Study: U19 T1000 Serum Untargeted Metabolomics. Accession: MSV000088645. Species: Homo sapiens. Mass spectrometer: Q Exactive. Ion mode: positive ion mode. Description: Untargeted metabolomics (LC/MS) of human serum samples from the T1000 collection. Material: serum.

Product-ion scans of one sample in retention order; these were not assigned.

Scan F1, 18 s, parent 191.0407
62.9822 7
80.9481 9
132.9876 6
134.0192 6
135.0032 20
146.0275 2
173.0301 22
174.0141 2
174.0334 1
191.0407 100

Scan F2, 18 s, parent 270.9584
80.9481 48
82.9451 14
96.9219 13
104.9925 34
116.9925 8
135.0032 100
203.0531 6
212.9997 6
214.0066 11
234.9818 11

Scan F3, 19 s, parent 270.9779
80.9481 100
82.9451 19
135.0032 25
212.9999 15
234.9817 24

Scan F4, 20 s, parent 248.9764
80.9481 100
82.9451 16
114.0665 10
135.0032 13
191.0407 13

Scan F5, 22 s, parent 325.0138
80.9481 100
82.9451 36
135.0032 27
140.9036 5
149.0188 11
150.0142 6
158.9314 5
164.9205 4
191.0407 7
234.9815 6

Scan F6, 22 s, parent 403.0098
80.9480 58
82.9451 22
135.0033 30
164.9207 100
176.0662 75
184.9805 11
191.0404 13
222.8792 23
226.0453 39
234.9815 13

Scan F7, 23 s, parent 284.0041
80.9481 98
82.9451 8
90.9767 16
149.0189 23
152.0569 100
153.0601 6
164.9209 26
204.0634 11
226.0453 83
227.0487 8

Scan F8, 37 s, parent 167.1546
84.9599 100
102.9704 13
120.0810 30
121.0843 17
125.9865 6
143.9971 5
167.1544 8

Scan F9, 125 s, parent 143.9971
72.0811 5
84.9599 100
100.1122 22
102.9704 11
114.1154 16

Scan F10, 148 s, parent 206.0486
50.9398 4
57.0109 4
77.8784 5
80.9478 8
84.9599 100
90.9767 7
91.8914 6
102.9704 7
125.9864 32
143.9971 47

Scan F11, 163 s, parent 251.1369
59.0496 16
191.1046 100
192.1079 14

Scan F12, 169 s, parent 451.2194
91.8896 10
91.8925 10
120.0811 100
121.0846 8
131.8432 5
186.1708 6
218.1310 6
272.9076 5
374.1563 6
433.1502 5

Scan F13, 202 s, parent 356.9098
86.8727 5
90.9767 100
117.0308 5
159.0923 5
220.9348 53
288.9221 27

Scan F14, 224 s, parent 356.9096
90.9767 100
200.7879 4
220.9348 55
258.1074 5
259.1192 8
260.1226 16
288.9222 23
306.0729 11
307.0653 9
333.3595 4

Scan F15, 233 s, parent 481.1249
80.9480 11
81.0699 8
90.9768 12
118.0836 7
142.9391 38
164.9207 100
288.9240 9
300.1053 8
338.0069 8
379.4655 8

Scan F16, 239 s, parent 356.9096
80.9481 5
81.0699 4
90.9768 100
220.9348 66
288.9218 25

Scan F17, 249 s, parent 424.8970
66.0891 5
66.9024 5
80.9481 6
90.9767 100
95.9851 5
111.9821 5
165.9345 6
220.9347 55
288.9218 35
374.4207 6

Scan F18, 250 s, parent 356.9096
90.9767 100
91.8915 5
220.9347 59
288.9221 29

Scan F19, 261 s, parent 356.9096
90.9767 100
91.8919 6
220.9347 63
288.9216 22

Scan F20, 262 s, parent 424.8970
80.9480 8
81.9765 4
90.9767 100
174.9407 5
194.8291 5
217.7541 5
220.9348 60
288.9221 26
400.4302 5
402.6888 6

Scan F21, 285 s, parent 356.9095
80.9481 5
90.9767 100
220.9348 66
288.9216 19

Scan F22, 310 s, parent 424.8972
89.0599 8
90.9767 100
91.8918 12
111.0579 4
220.9349 62
230.8248 4
288.9220 35
316.2264 4

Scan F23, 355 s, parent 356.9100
80.9481 7
90.9768 100
137.9811 5
198.8509 5
220.9349 59
262.1111 6
288.9223 29
292.0290 5
329.2011 5
332.8914 5

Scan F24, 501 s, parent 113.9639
62.0242 10
71.0294 100
72.0282 15
72.0811 7
72.9374 8
80.0346 13
90.0008 21
91.0007 7
99.0061 8
100.0244 4

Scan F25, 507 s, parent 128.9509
77.9989 22
86.0065 7
87.0041 100
96.0093 6
111.9685 4
113.9638 57

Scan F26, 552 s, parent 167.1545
84.9598 100
102.9704 13
125.9865 4
143.9971 5
167.1544 10

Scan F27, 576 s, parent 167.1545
84.9598 100
102.9704 12
125.9865 5
143.9971 4
167.1545 10

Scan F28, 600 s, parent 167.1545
84.9599 100
102.9704 12
125.9865 6
143.9971 4
167.1545 10
